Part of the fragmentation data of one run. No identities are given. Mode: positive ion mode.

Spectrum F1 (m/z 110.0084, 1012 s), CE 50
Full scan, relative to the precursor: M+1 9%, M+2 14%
51.136|100%
77.274|99%
53.028|98%
47.880|98%
101.865|95%
96.679|95%
103.185|94%
53.169|87%
41.804|86%

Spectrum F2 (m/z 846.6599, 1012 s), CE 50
4325.061|100%
2155.616|97%
4997.042|96%
906.015|83%
846.274|81%

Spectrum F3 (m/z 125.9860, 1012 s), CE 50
108.045|100%
84.960|52%
99.923|42%

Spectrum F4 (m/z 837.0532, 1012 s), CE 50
110.071|100%
120.081|50%
540.293|23%

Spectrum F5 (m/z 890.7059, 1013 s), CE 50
654.359|100%
767.441|97%
553.311|45%
866.512|42%
655.363|37%
637.335|37%
768.448|32%
749.440|31%
820.484|29%
813.421|28%
772.931|27%
772.428|27%
400.165|26%
467.188|26%

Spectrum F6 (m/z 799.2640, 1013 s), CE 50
654.369|100%
553.311|92%
594.446|84%
425.224|83%

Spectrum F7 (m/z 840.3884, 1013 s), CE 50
767.444|100%
654.357|96%
837.113|73%
693.389|67%
779.470|46%

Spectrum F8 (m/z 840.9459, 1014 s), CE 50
654.358|100%
767.436|95%
553.313|57%
637.334|48%
467.189|41%
655.363|38%
768.447|36%
772.928|34%
749.438|32%
656.368|31%
636.851|30%
538.226|29%
693.379|29%
820.478|28%

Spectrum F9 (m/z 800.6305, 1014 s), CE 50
716.890|100%
654.358|95%
464.596|75%
623.325|74%

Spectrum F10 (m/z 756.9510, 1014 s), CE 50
654.356|100%
538.226|83%
700.973|54%
466.280|52%
484.780|49%

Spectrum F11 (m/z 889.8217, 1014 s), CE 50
654.360|100%
767.448|96%
778.639|43%
436.180|35%

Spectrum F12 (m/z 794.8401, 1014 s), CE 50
110.071|100%
94.099|41%
525.193|37%
292.111|35%

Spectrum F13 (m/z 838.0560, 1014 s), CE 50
110.072|100%
496.263|35%
132.163|35%
358.681|33%

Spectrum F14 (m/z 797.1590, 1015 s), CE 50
654.359|100%
767.441|82%
553.310|44%
768.451|36%
772.426|35%
636.848|31%
656.366|31%
467.187|28%
655.366|28%
693.378|28%
772.923|24%
466.276|24%
637.333|22%
524.248|22%

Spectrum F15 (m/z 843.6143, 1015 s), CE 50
767.452|100%
467.192|55%
654.358|47%
808.413|42%
637.349|37%
768.446|36%
655.352|35%
696.758|34%
404.715|33%

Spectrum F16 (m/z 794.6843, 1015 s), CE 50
110.072|100%
98.411|74%
228.426|71%
112.775|60%
136.765|56%

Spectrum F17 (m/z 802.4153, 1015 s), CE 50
749.451|100%

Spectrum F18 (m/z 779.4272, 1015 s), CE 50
457.228|100%

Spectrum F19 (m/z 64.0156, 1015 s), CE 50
47.523|100%
58.053|76%
57.786|76%

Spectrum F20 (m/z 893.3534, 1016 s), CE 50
654.358|100%
768.456|74%
767.440|62%
553.315|60%
428.808|56%
429.452|45%

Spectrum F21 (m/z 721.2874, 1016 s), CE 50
695.911|100%
634.609|97%

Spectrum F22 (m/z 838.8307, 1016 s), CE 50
110.071|100%
129.103|51%
120.081|48%
185.213|27%
214.228|25%

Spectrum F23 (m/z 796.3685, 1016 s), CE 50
654.356|100%
767.450|84%

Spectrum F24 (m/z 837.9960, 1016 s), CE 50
110.072|100%
310.269|41%
480.750|39%
586.482|38%
141.103|37%
122.127|34%
415.718|34%
147.988|31%

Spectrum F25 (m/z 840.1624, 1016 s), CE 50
2219.444|100%
841.079|99%
5463.842|95%
1048.555|93%

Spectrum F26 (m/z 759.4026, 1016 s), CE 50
1054.607|100%
3345.886|87%

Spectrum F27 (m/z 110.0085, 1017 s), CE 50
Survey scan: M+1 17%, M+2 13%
80.246|100%
103.788|94%
58.048|87%

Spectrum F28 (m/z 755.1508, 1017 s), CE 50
186.107|100%
101.640|90%
95.795|89%

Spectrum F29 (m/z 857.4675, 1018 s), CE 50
726.440|100%
820.974|58%
818.432|54%
786.794|49%

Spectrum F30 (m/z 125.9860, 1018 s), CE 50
108.045|100%
84.960|36%
103.834|32%
40.779|32%
121.555|31%
71.536|28%
41.393|27%

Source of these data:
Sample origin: Homo sapiens (uninfected)
MS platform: Thermo Orbitrap Exploris 240
Health: uninfected
Material: red blood cells
Treatment: vehicle (DMSO)
Time: 12 h
Sample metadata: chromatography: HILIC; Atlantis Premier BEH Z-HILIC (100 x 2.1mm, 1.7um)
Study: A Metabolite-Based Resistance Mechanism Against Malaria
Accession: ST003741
